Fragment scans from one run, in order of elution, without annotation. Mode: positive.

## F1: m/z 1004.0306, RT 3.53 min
Product m/z	abundance
968.7717	7
949.6927	8
946.0651	2
945.9988	5
945.4089	2
945.2203	3
945.0043	16
944.8162	3
943.9850	100
943.8641	2
923.0133	12
906.6711	4
892.5672	7
850.8475	7
748.0743	9
729.0412	8
664.8627	5
631.6517	10
615.0497	8
609.6628	7
557.8729	5
482.6994	9
417.7517	7
388.9323	10
226.0753	9
224.0868	4
213.1384	10
83.0196	3

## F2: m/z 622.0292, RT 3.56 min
Product m/z	abundance
622.0306	100
564.9296	2
542.0239	2
539.9938	2
536.9880	2
477.9957	11
475.9907	3
457.9801	5
439.8748	3
396.8408	2
391.9668	2
352.9452	3
332.9550	2
331.9895	3
311.9413	3
310.9968	3
309.9452	4
308.8747	2
297.8183	3
290.9167	3
269.9307	4
263.9419	2
252.9343	3
250.9126	4
229.9205	5
228.1145	3
221.0867	3
185.9825	3

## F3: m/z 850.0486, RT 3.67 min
Product m/z	abundance
850.0509	49
809.0075	27
808.0139	100
688.5875	6
677.8782	6
676.9762	8
676.2153	8
676.0008	14
637.9780	9
543.9570	11
512.9672	7
495.9536	10
455.9399	8
441.3041	7
402.0459	10
395.7718	8
389.9643	8
370.7462	6
361.9071	7
357.9390	8
348.9660	9
317.9466	8
313.9504	6
257.9400	12
249.8990	8
228.1232	11
225.9348	6
131.0678	9

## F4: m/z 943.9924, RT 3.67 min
Product m/z	abundance
944.0020	100
938.1588	23
845.5777	2
823.1083	3
822.3699	7
766.7927	3
718.9357	7
713.3712	7
698.6070	6
663.8037	10
655.4989	3
624.7963	3
618.7105	7
612.4828	10
567.7405	5
564.7778	9
476.0289	11
456.2125	8
413.8602	7
357.8308	11
297.0203	7
281.1727	8
250.9834	10

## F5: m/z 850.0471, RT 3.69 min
Product m/z	abundance
850.0533	23
808.9868	20
808.0756	5
808.0013	100
728.7726	5
675.9709	17
641.8101	5
627.9795	4
617.9389	4
603.2693	4
564.9611	4
562.0129	5
547.3340	5
544.9644	5
482.6552	4
452.9352	4
433.9170	4
427.0513	5
411.9546	13
359.9492	5
322.9343	4
319.9407	7
305.2486	6
299.9312	6
269.9355	4
267.0167	6
234.0162	5
228.1296	4

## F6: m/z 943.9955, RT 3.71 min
Product m/z	abundance
943.9894	100
939.4534	6
936.1249	10
914.0150	11
900.1290	12
881.7604	6
867.5118	4
864.8080	6
705.7579	6
637.0580	8
632.2957	6
583.2773	3
405.1124	6
381.9504	7
366.8820	7
366.7224	5
329.8912	6
302.9455	8
226.1047	13

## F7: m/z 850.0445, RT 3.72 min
Product m/z	abundance
850.0452	31
809.9958	4
809.0225	23
808.9288	3
808.8737	5
808.0866	7
808.0020	100
787.7768	8
710.9803	4
696.0229	4
675.9920	8
671.7471	4
655.9827	8
635.9615	6
631.0144	3
591.9536	4
588.9660	5
564.9600	4
508.8092	6
493.9499	4
471.9608	3
391.9145	6
328.1555	7
319.9281	3
318.0177	4
308.9729	6
269.9070	3
228.9062	9

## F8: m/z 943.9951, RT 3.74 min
Product m/z	abundance
943.9880	100
930.8297	16
896.3876	9
895.6494	6
885.4411	12
844.7142	12
830.7878	5
814.5599	14
803.7791	9
781.6136	10
780.8649	12
693.0668	9
306.7648	5
236.8699	13
157.0827	11

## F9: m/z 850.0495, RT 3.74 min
Product m/z	abundance
850.0490	48
809.0041	22
807.9973	100
751.7641	4
747.3160	4
730.9188	4
726.5349	6
695.0041	4
693.8700	3
677.9798	5
675.9775	9
661.5724	4
624.0483	4
615.0651	4
605.8386	8
563.9664	4
543.9604	3
541.6956	4
501.0022	4
451.9496	10
432.9226	5
359.9383	5
331.1176	5
299.9327	10
256.9047	4
246.9214	4
244.0723	3
220.9617	5

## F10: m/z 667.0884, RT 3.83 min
Product m/z	abundance
624.0266	4
623.0286	19
622.2918	1
622.0283	100
618.0048	4
607.8076	6
598.9331	5
550.8482	6
506.1953	5
500.9730	4
477.9907	12
469.0869	6
415.9711	9
414.9754	7
413.9762	14
393.9576	12
383.8894	8
373.9774	9
363.1084	6
352.9605	9
246.9839	12
245.9522	7
234.0155	10

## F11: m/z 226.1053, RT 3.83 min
Product m/z	abundance
226.1069	100
194.9854	13
186.9498	19
185.1028	12
184.0241	17
143.9555	3

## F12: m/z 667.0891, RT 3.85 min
Product m/z	abundance
630.9985	7
624.0330	16
623.0265	31
622.1927	17
622.0270	100
621.9671	9
603.9800	5
597.9432	9
563.8309	5
540.0079	4
539.0336	13
517.8482	5
487.6720	8
477.9858	12
471.9254	8
455.9867	7
416.8478	7
352.9415	9
311.9504	10
287.9460	9
286.9366	8
244.9092	12
229.9274	8
188.9548	8

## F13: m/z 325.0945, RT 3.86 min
Product m/z	abundance
302.0905	69
271.0720	70
270.0435	82
267.2660	57
251.0768	83
204.2017	16
158.9585	13
156.0147	86
115.0826	100

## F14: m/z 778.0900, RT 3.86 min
Product m/z	abundance
736.0667	20
735.3604	35
696.0049	10
693.9779	100
679.3893	34
659.5479	16
581.9897	18
561.9624	18
485.7266	16
470.1845	28
396.9652	24
381.1562	27
366.9895	25
317.9497	66
299.9622	28
297.9310	53
262.1120	27

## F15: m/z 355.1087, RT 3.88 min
Product m/z	abundance
355.1062	9
337.2832	5
331.0271	7
324.0868	10
323.0768	25
309.3683	10
306.0800	18
305.1399	5
305.0721	100
299.9876	6
296.0274	6
267.1263	11
264.0285	11
260.1284	13
259.1168	89
258.1081	11
257.0983	13
244.0898	4
243.0860	14
229.0713	18
228.1151	8
227.0918	9
212.0406	11
197.0813	12
187.0707	8
181.0781	13
168.0773	17
106.0622	18

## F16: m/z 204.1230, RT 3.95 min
Product m/z	abundance
204.1214	100
189.2442	11
188.1351	21
187.1140	22
174.1128	32
173.1201	14
168.0984	14
97.9896	18

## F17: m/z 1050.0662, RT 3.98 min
Product m/z	abundance
1013.6356	13
1006.4763	16
985.7654	11
962.5883	14
875.8894	14
863.5629	15
833.7716	11
807.9857	13
797.6771	10
778.8755	18
768.3743	16
751.9213	9
729.6331	12
698.8734	14
688.6358	23
667.0562	17
642.6150	22
611.7440	9
566.8560	18
545.0129	14
519.7861	18
382.7418	23
365.1623	17
197.0820	18
187.9487	23
130.0587	15
129.0502	100
126.0558	29

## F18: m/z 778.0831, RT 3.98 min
Product m/z	abundance
778.0924	74
741.6597	5
739.1082	11
736.0405	35
720.8760	21
703.7569	11
694.0970	19
693.9872	100
691.7202	5
678.0179	14
670.3461	13
578.8823	21
561.9716	32
546.6866	15
519.2280	13
468.0042	11
388.0007	11
359.9227	22
358.9865	14
356.7177	6
317.9271	9
258.8201	20

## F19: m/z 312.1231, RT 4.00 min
Product m/z	abundance
312.1221	100
284.0842	21
268.0633	5
266.0748	19
240.0834	13
185.0465	5
183.2090	15
113.1301	14

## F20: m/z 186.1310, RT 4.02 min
Product m/z	abundance
164.1059	7
163.1144	33
145.1033	100
142.9681	14
135.0873	5
130.1196	20
128.1024	20
127.0981	20
124.9459	23
114.9546	16
99.0621	17

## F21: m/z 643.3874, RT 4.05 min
Product m/z	abundance
583.8716	2
524.3341	2
486.9132	4
471.1412	1
467.1320	4
457.0077	3
446.9745	6
432.7754	3
407.1030	4
358.0156	3
307.9833	2
280.1981	6
279.1931	18
278.3211	4
278.1909	100
278.1296	2
233.1304	13
232.9403	5
204.0980	4
192.0699	4

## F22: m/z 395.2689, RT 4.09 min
Product m/z	abundance
352.1175	9
316.0490	12
309.0094	2
288.9047	17
278.2540	7
278.1921	28
246.1119	11
232.1795	14
134.9969	12
118.0865	100

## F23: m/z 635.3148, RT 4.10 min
Product m/z	abundance
633.0180	6
601.0936	13
599.8795	7
589.3051	7
575.1074	3
573.0132	6
568.7819	8
557.8376	5
555.0309	7
551.3197	7
514.0301	7
481.7264	7
456.9775	10
411.1119	7
400.8458	2
381.8829	7
358.8542	3
357.9319	7
312.1212	26
281.1997	5
278.1913	100
240.0979	9
234.1410	8
233.1394	3
205.0934	11
198.0678	9
193.1090	11
165.9456	8

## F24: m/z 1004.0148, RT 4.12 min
Product m/z	abundance
998.3483	4
957.9870	10
946.5096	7
946.0123	16
944.9836	15
944.9297	6
944.1434	5
943.9814	100
796.0641	7
792.4879	5
721.7981	7
709.6560	5
622.0255	7
612.6517	8
500.7030	6
488.9212	11
450.0154	10
228.1163	9
187.0410	10

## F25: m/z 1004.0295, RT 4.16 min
Product m/z	abundance
1001.6485	6
986.4612	9
984.9955	9
955.1582	16
945.0266	25
944.6533	6
944.1258	12
943.9990	100
943.9226	8
931.4692	9
915.7759	4
906.2328	9
893.8761	8
846.4652	13
840.4409	11
803.9697	6
802.7404	9
700.7926	8
677.5675	7
661.9356	5
491.9215	8
251.1572	16
228.1245	14

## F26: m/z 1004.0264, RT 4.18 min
Product m/z	abundance
974.7303	7
961.7077	34
954.5211	20
951.5659	4
945.9919	8
944.8443	11
943.9942	100
937.6365	12
929.8132	18
644.0206	17
615.8447	7
591.5258	18
552.8943	11
548.8672	9
547.8199	11
443.3464	12
375.1315	10
368.7337	14
243.1332	17
224.0897	12
86.9093	22

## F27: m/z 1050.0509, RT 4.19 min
Product m/z	abundance
1036.1108	11
985.0430	9
966.5934	6
946.0121	6
943.9925	16
918.2024	12
901.5859	10
857.5115	9
849.1147	3
849.0353	5
840.8535	15
712.8081	14
539.0737	3
486.8571	8
470.9122	19
440.7580	8
432.8970	9
413.8354	5
387.2106	7
386.8053	4
380.9042	9
249.1583	11
208.0939	10
129.0526	100

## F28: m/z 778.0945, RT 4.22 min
Product m/z	abundance
778.0837	23
737.0247	10
736.9612	14
716.8836	18
695.0165	12
694.9886	16
694.4381	5
693.9944	100
664.8504	15
608.8932	17
581.9929	18
574.8898	17
573.6320	19
538.0057	26
536.9274	13
536.8012	8
535.8431	13
514.8591	19
454.7786	9
448.1437	13
406.0241	15
382.7992	13
243.9394	26
241.1409	15
234.0650	12
224.9375	9

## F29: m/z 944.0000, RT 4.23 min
Product m/z	abundance
943.9970	100
941.0053	4
907.8423	7
903.1126	3
890.9301	3
855.8162	5
849.9736	11
849.6861	7
757.7186	6
755.7664	6
631.3672	5
630.3439	7
514.9026	9
511.0706	7
464.9082	8
446.9586	8
433.2861	1
422.7838	7
415.0165	8
361.1048	11
226.1618	8
191.0656	8

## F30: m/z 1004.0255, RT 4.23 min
Product m/z	abundance
975.1672	4
958.0026	5
944.9896	15
944.9496	7
944.8735	3
943.9945	100
943.9014	4
879.6589	10
872.5630	9
853.6147	9
849.7177	6
846.6916	2
826.3159	5
791.2828	9
762.8975	7
682.8241	6
507.9991	7
325.1748	10
231.1043	9
226.1086	10

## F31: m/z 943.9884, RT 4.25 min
Product m/z	abundance
943.9901	100
934.7365	5
782.4885	11
753.2004	5
753.1445	8
752.7599	17
752.6536	7
750.6835	8
729.6797	11
696.8612	7
683.7347	25
644.7173	7
639.4341	10
593.0300	21
574.9597	9
523.8694	11
468.7100	7
442.8839	10
379.1718	15
148.0609	18

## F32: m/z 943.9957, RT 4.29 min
Product m/z	abundance
944.0002	100
917.4224	5
892.0992	8
883.8708	8
878.9557	7
863.8940	4
844.5966	6
825.9280	7
818.5240	6
804.1115	8
789.6227	9
771.7802	7
770.6524	8
752.6912	7
710.9084	5
668.3303	8
655.3098	12
607.9603	7
496.5942	6
403.6591	13
383.9645	12
366.7227	6
308.1463	10
279.0823	14
226.0978	10
140.0642	9

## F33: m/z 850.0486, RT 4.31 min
Product m/z	abundance
832.9764	4
809.0038	24
808.7961	3
807.9978	100
806.0767	4
804.4872	4
724.4584	4
696.0005	5
675.9813	14
663.7391	6
637.8176	5
622.0221	6
616.9169	4
598.8969	7
583.9766	6
582.9192	6
557.7625	4
554.7401	4
545.9597	5
543.9615	8
523.9326	6
497.8296	6
432.7735	3
424.7001	5
359.9507	10
355.9891	4
339.9357	4
297.9331	5

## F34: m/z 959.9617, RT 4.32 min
Product m/z	abundance
959.9702	100
957.9843	65
952.0921	5
933.5016	30
921.9907	14
906.8958	11
844.3974	16
807.9665	13
798.7612	11
787.9080	18
769.0250	7
759.7819	5
756.0637	17
717.1522	19
716.4753	12
677.8489	15
673.1826	15
542.9191	12
426.6703	19
424.7799	5
422.2344	19
254.1015	15
227.1050	19
225.8177	23
188.8939	26

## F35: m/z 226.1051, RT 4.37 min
Product m/z	abundance
226.1067	100
184.9839	21
128.9522	27
107.0860	31

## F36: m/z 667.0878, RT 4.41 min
Product m/z	abundance
665.3636	9
653.9928	6
653.1024	4
651.6021	5
623.0195	13
622.5294	2
622.1775	10
622.0288	100
599.9944	6
592.6268	10
569.7245	16
558.9795	5
547.5134	13
546.8734	7
486.5245	5
468.2266	14
466.7943	5
455.9860	10
406.8496	2
393.9637	10
344.9030	3
333.8339	3
302.9215	11
278.8824	10
268.9947	15
219.0762	12
158.9866	4
107.9630	11

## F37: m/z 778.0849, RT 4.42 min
Product m/z	abundance
778.0801	25
757.0284	13
751.8451	23
736.0417	34
724.3694	17
697.6191	18
695.0032	24
693.9879	100
655.9671	17
647.8815	14
620.8193	21
614.1159	20
541.9590	14
493.1357	20
452.9366	27
449.9818	26
431.7888	14
409.9433	22
399.9402	21
388.8318	26
380.6580	14
346.0023	24
325.9873	18
266.9001	22
246.9100	27
245.9359	17
233.1647	20
228.9158	22

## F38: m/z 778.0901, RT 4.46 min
Product m/z	abundance
778.0820	64
775.1630	17
763.0561	17
736.7133	20
736.0511	25
733.9931	21
723.7267	14
700.0655	3
695.2479	9
695.0098	18
693.9921	100
640.3458	17
609.8995	16
592.0555	11
572.5615	15
561.9928	20
555.4977	12
552.8610	20
541.7302	12
526.1191	20
470.7569	13
443.8269	23
421.3534	18
374.9161	16
303.0079	22
297.9444	12
283.2127	30

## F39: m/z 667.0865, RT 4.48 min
Product m/z	abundance
653.3640	8
643.9889	12
632.1086	11
624.0739	9
623.7794	8
623.0110	33
622.0309	100
621.9592	16
621.7103	10
573.1093	10
569.7249	8
541.0098	18
480.2592	18
477.9828	16
475.9951	16
445.9994	6
428.8873	11
411.9814	8
411.0797	8
372.9477	11
370.8538	16
353.9542	14
351.9519	6
340.2980	10
321.2056	19
289.9496	10
268.9890	15
182.9036	12

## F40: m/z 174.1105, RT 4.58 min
Product m/z	abundance
174.1111	100
156.1080	20
151.9393	22
144.0996	38
139.0136	42
133.9301	25
102.0509	39

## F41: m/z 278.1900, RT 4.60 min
Product m/z	abundance
278.1890	100
274.0901	21
255.9383	17
233.1777	37
219.1089	24
213.0137	21
207.1731	13
205.0886	23
191.0869	15
149.0211	41
117.0687	15

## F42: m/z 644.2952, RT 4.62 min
Product m/z	abundance
627.0038	16
624.1401	8
600.6381	18
533.8651	10
513.6671	12
510.0244	11
374.0389	14
323.0909	6
314.7483	13
307.8443	17
302.1300	21
301.1221	13
300.1244	91
286.1020	14
269.1030	26
268.0994	100
260.9152	18

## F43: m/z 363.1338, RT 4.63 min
Product m/z	abundance
361.2835	16
325.0301	9
323.8736	11
323.1048	22
322.1746	24
322.1045	100
321.9786	19
321.8371	18
318.9663	31
256.8200	18
179.0150	19

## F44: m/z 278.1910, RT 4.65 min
Product m/z	abundance
278.1875	100
276.2686	8
262.2408	32
258.1543	20
236.9359	18
233.1275	30
218.1112	17
217.0766	19
213.0185	14
205.0984	27
203.0910	33
191.0821	18
173.0395	26
89.0599	5

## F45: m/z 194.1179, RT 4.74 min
Product m/z	abundance
194.1158	100
163.0298	5
135.0409	20
87.0475	35

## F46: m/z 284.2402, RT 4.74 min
Product m/z	abundance
266.1257	64
239.0821	63
211.1498	41
183.1171	100
181.1680	77
170.8825	35
167.1423	62
117.0789	12
99.1158	65

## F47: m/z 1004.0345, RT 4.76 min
Product m/z	abundance
1000.1163	4
947.7814	9
946.0076	12
945.0576	9
944.9922	43
944.0601	30
943.9966	100
943.7572	6
937.9184	5
927.2408	19
872.0193	17
804.8956	8
747.5667	13
734.2980	3
718.0045	18
630.8936	22
598.2047	16
572.3075	6
487.1533	23
483.8470	8
466.9010	14
428.9237	16
402.8511	14
336.0726	11
290.0946	17
258.1440	22
255.1033	16
129.0526	13

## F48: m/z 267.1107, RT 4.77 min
Product m/z	abundance
267.1131	100
209.0777	31
191.0831	20
175.1124	39
167.0690	36
149.0138	16

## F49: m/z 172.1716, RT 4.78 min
Product m/z	abundance
172.1700	100
150.0118	16
132.0022	15
131.9286	16
130.9523	12
124.0727	17
99.0796	16
90.0296	21

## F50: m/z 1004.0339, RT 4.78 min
Product m/z	abundance
994.6979	6
955.9960	6
946.1555	8
946.0098	12
945.0062	27
944.3052	8
944.0844	8
943.9950	100
943.9142	8
896.9747	13
851.6808	7
848.0036	4
832.5472	10
802.7799	5
736.8695	9
692.7731	3
685.6870	10
643.9261	8
633.9159	2
607.8041	10
599.1518	4
591.8412	6
261.0768	9
80.9340	10

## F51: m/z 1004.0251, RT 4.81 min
Product m/z	abundance
967.9584	5
957.9694	13
945.9911	22
945.0038	16
944.0004	100
938.0612	10
926.7874	10
910.8166	10
898.9475	7
887.7872	14
884.5742	10
795.0336	4
773.9490	14
713.9438	10
709.6517	18
707.5198	8
600.6078	12
575.6873	13
554.6879	5
517.8228	8
383.8208	14
356.0302	13
330.7714	9
295.1963	10
228.1133	10
210.1064	13
157.0809	11

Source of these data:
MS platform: maXis
Preparation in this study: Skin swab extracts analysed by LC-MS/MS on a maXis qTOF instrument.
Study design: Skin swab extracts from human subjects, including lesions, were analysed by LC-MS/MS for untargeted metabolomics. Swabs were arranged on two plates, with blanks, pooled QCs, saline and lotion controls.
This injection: run type: pooled QC
Project: skin swabs
